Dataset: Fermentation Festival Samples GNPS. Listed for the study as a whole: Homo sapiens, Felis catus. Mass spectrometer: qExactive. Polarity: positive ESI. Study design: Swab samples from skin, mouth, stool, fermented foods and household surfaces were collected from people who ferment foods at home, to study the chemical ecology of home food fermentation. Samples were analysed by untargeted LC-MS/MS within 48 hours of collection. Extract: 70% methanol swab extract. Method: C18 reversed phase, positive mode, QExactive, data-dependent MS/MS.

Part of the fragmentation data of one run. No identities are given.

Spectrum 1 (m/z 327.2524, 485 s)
327.252 17%, 127.112 100%
109.101 38%

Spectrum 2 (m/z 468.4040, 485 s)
427.357 2%, 195.138 38%
177.127 100%, 159.117 29%
151.112 2%, 149.132 35%
139.075 5%, 135.117 51%
135.080 5%, 133.101 11%
131.085 2%, 121.101 7%
121.065 16%, 119.086 5%
109.101 2%, 107.086 11%
101.060 4%

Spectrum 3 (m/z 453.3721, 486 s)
393.351 51%, 269.226 12%
257.226 5%, 255.210 20%
243.210 29%, 241.194 15%
215.179 28%, 213.163 24%
203.179 35%, 201.163 21%
199.148 11%, 191.179 11%
189.163 10%, 187.148 16%
185.132 6%, 179.179 11%
177.163 6%, 175.148 19%
173.132 14%, 171.117 8%
163.148 5%, 161.132 7%
159.117 5%, 151.148 5%
149.132 15%, 147.117 10%
145.101 7%, 137.132 100%
135.117 11%, 133.101 8%
123.117 39%, 121.101 13%
119.086 8%, 109.101 38%
107.086 10%, 105.070 5%

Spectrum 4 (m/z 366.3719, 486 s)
366.374 59%, 349.346 57%
331.335 67%, 226.215 7%
205.195 12%, 198.185 6%
191.179 8%, 184.169 6%
181.159 5%, 177.163 12%
170.154 10%, 167.143 8%
163.148 41%, 156.138 11%
153.127 10%, 151.148 10%
149.132 59%, 142.122 25%
139.112 28%, 137.132 18%
135.117 100%, 128.107 28%
125.132 27%, 125.096 34%
123.117 49%, 121.101 68%
114.091 62%, 111.117 87%
111.080 44%, 109.101 81%
107.086 37%, 100.076 51%

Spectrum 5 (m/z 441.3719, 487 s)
441.372 100%, 317.246 12%
303.231 24%, 285.256 11%
271.241 31%, 257.226 28%
245.226 38%, 243.211 10%
231.210 24%, 223.169 8%
217.194 14%, 205.195 13%
203.179 14%, 201.163 7%
195.138 10%, 191.179 10%
189.164 19%, 177.164 9%
175.148 23%, 167.107 9%
163.148 19%, 161.132 26%
151.148 9%, 151.112 13%
149.132 31%, 147.117 29%
137.132 42%, 135.117 42%
133.101 33%, 123.117 49%
121.101 68%, 119.086 20%
111.117 11%, 109.101 68%
107.086 37%, 105.070 9%

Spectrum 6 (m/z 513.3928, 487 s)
513.396 4%, 453.372 5%
411.363 3%, 393.351 11%
383.275 6%, 263.200 6%
249.185 5%, 245.226 2%
231.211 7%, 229.195 2%
217.195 6%, 215.179 4%
205.195 3%, 203.179 100%
201.163 9%, 191.179 50%
189.164 40%, 187.148 3%
177.164 4%, 175.148 7%
163.148 7%, 161.132 3%
149.132 5%, 147.116 5%
135.117 7%, 133.101 7%
123.117 3%, 121.101 7%
119.086 7%, 109.101 8%
107.086 4%, 105.070 2%

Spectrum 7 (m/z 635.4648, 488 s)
635.460 19%, 617.453 100%
211.094 94%

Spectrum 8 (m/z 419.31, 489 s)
153.054 64%, 149.023 100%
141.055 4%

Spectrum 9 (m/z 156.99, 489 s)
133.975 19%, 115.964 100%

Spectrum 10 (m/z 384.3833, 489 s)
384.383 28%, 366.373 53%
349.345 13%, 331.335 31%
324.363 12%, 275.273 8%
198.186 7%, 195.175 6%
191.178 9%, 184.169 7%
177.164 6%, 163.148 28%
161.923 5%, 153.127 13%
149.132 64%, 142.122 9%
139.112 24%, 135.117 72%
128.107 25%, 125.133 34%
125.096 44%, 123.117 32%
121.101 52%, 114.092 58%
111.117 100%, 111.081 43%
109.101 57%, 107.086 39%
100.076 49%

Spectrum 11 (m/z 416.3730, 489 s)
227.200 100%, 199.169 3%
173.153 30%, 155.143 10%

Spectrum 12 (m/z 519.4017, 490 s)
519.400 36%, 281.295 4%
235.130 100%, 109.101 2%

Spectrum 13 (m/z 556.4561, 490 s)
521.420 8%, 227.128 7%
209.117 100%, 197.117 3%
191.106 31%, 181.122 6%
179.106 2%, 173.096 4%
167.106 47%, 163.112 15%
149.096 19%, 145.101 4%
139.076 4%, 131.085 3%
129.055 9%, 125.060 3%
121.101 5%, 121.065 2%
119.086 4%, 111.081 2%
109.101 6%, 107.086 4%
105.070 2%, 101.060 13%

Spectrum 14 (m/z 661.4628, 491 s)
661.463 100%, 489.354 42%
467.372 8%, 405.224 25%
383.243 2%, 377.231 1%
377.189 1%, 349.159 1%
239.235 1%, 195.099 9%
173.117 3%, 155.106 1%
109.101 6%

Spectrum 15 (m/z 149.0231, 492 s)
149.023 100%, 121.101 2%
121.029 18%, 107.086 2%
105.034 43%

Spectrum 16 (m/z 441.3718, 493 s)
441.372 100%, 423.364 5%
317.246 7%, 303.231 21%
285.255 15%, 271.243 24%
257.226 20%, 256.214 19%
255.210 8%, 245.227 28%
231.210 23%, 217.195 15%
205.194 8%, 203.179 12%
191.180 8%, 189.164 16%
187.148 6%, 177.164 13%
175.148 21%, 173.133 7%
163.148 15%, 161.132 19%
159.117 6%, 153.091 7%
151.112 6%, 149.132 25%
147.117 25%, 145.101 7%
137.133 26%, 135.117 45%
133.101 33%, 123.117 38%
121.101 61%, 119.086 21%
109.101 63%, 107.086 36%

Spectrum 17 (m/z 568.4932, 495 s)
568.498 38%, 551.664 3%
550.483 58%, 532.475 10%
529.303 3%, 277.216 3%
183.101 6%, 181.124 3%
174.112 30%, 165.091 5%
163.113 3%, 156.102 85%
139.075 25%, 138.091 100%
133.085 4%, 126.091 19%
121.101 3%, 121.065 10%
120.081 8%, 119.085 3%
115.075 4%, 111.117 3%
111.081 5%, 110.097 11%
109.101 6%, 107.086 3%

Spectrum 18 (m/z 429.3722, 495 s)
429.372 26%, 411.356 6%
393.352 3%, 303.232 3%
247.169 2%, 233.154 3%
219.138 3%, 205.122 9%
203.144 2%, 191.107 13%
189.127 2%, 185.154 14%
177.091 12%, 175.111 10%
165.091 100%, 163.111 21%
157.101 3%, 149.133 3%
149.096 10%, 137.096 4%
123.117 3%, 109.101 7%

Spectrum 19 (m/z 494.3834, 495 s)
365.167 12%, 311.294 3%
309.105 9%, 297.278 100%
253.041 5%, 163.075 97%
149.060 3%, 109.101 3%
105.034 32%

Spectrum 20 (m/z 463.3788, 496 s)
445.368 45%, 417.371 27%
403.358 18%, 399.360 16%
294.693 5%, 242.093 5%
219.137 5%, 193.086 9%
179.070 11%, 177.091 100%
167.069 7%, 165.090 9%
165.055 7%, 163.148 6%
151.075 8%, 139.075 40%
137.059 10%, 135.117 8%
135.080 6%, 111.117 6%
109.101 9%

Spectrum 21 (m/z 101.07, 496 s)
101.116 2%, 101.108 11%
101.079 18%, 101.071 100%
101.035 7%

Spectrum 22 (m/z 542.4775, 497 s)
447.341 2%, 279.232 62%
261.221 15%, 251.237 36%
251.200 4%, 243.210 7%
233.227 9%, 227.200 11%
219.209 3%, 189.112 2%
183.138 100%, 169.158 11%
169.122 2%, 167.107 2%
159.115 2%, 155.106 3%
153.127 14%, 151.112 3%
149.132 3%, 149.096 3%
147.116 2%, 141.127 13%
139.111 2%, 137.132 3%
135.117 11%, 135.081 2%
133.101 2%, 133.085 2%
125.096 6%, 123.117 10%
121.101 11%, 109.101 12%

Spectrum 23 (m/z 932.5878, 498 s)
764.561 17%, 648.420 7%
647.412 5%, 503.481 3%
413.034 17%, 395.024 100%
367.029 14%, 349.018 13%
323.043 4%, 299.973 3%
277.036 4%, 186.179 4%
157.026 3%

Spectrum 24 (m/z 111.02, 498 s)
106.015 34%, 102.957 100%

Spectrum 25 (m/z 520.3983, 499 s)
415.271 3%, 323.294 86%
227.200 8%, 163.075 100%
121.101 3%, 115.075 3%
109.101 4%, 105.034 35%

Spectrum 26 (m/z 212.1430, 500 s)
212.143 100%, 181.101 29%
151.872 4%, 120.081 34%
118.962 4%

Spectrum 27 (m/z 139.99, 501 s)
139.988 3%, 122.071 16%
116.972 100%, 111.969 2%

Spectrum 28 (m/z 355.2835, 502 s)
355.283 41%, 155.143 57%
137.132 16%, 127.112 100%
109.101 43%

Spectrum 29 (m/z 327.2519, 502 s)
327.252 19%, 127.112 100%
109.101 38%

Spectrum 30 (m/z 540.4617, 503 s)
522.449 2%, 447.348 6%
268.262 10%, 264.268 8%
250.252 81%, 238.252 23%
227.199 2%, 211.133 56%
193.122 100%, 175.111 90%
165.127 15%, 157.101 23%
151.111 15%, 149.096 3%
147.117 29%, 138.091 3%
137.096 3%, 133.101 69%
129.055 24%, 125.060 8%
123.081 5%, 121.102 3%
119.086 9%, 113.060 57%
109.101 3%, 107.086 6%
105.070 17%, 101.060 55%

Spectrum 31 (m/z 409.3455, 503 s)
409.345 100%, 391.335 2%
269.190 6%, 241.158 1%
227.143 1%, 221.225 1%
213.127 1%, 187.112 1%
177.164 1%, 175.148 1%
175.112 1%, 173.096 16%
163.147 2%, 161.132 1%
161.095 2%, 159.117 2%
159.080 3%, 157.101 3%
151.148 1%, 149.132 2%
147.117 2%, 147.080 17%
145.101 2%, 137.133 2%
135.117 4%, 133.101 1%
131.086 1%, 123.117 4%
121.101 2%, 121.065 5%
119.086 2%, 111.117 2%
109.101 6%, 107.086 3%
107.049 2%, 105.070 1%

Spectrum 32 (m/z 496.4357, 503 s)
479.104 3%, 478.423 18%
195.138 30%, 177.127 100%
159.116 34%, 149.132 30%
135.117 45%, 133.101 14%
133.085 4%, 123.117 3%
121.101 4%, 121.065 14%
107.086 7%, 101.060 12%

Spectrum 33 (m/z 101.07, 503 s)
101.108 24%, 101.071 100%
101.035 37%

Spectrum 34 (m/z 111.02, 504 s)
102.957 100%

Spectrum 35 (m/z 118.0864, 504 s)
118.086 100%, 114.929 1%
100.112 15%

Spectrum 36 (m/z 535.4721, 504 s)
517.463 30%, 416.695 15%
380.955 16%, 325.733 20%
299.060 17%, 279.233 25%
233.227 14%, 163.160 14%
163.112 18%, 149.131 17%
149.097 17%, 147.117 15%
137.132 30%, 135.117 100%
133.102 24%, 127.112 97%
123.117 61%, 121.101 71%
119.086 19%, 109.102 95%
107.086 25%

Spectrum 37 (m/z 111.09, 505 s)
111.092 100%, 106.015 1%
102.956 1%

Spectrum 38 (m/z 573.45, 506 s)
573.445 48%, 317.208 27%
289.178 5%, 261.146 100%

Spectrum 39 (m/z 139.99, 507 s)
139.988 3%, 126.968 3%
123.092 4%, 122.071 28%
116.972 100%

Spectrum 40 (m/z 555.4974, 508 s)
447.346 8%, 299.258 21%
281.246 24%, 263.237 65%
253.252 36%, 245.226 97%
221.226 8%, 189.164 25%
181.158 16%, 179.179 15%
179.143 43%, 175.148 34%
167.143 12%, 165.127 22%
163.148 27%, 161.132 54%
155.143 16%, 151.148 15%
151.112 34%, 149.132 27%
147.117 45%, 141.127 100%
137.132 18%, 137.096 21%
135.116 29%, 133.101 51%
125.132 24%, 125.096 22%
123.117 53%, 121.101 32%
119.085 22%, 111.117 63%
111.081 17%, 109.101 90%
107.086 38%, 105.070 20%
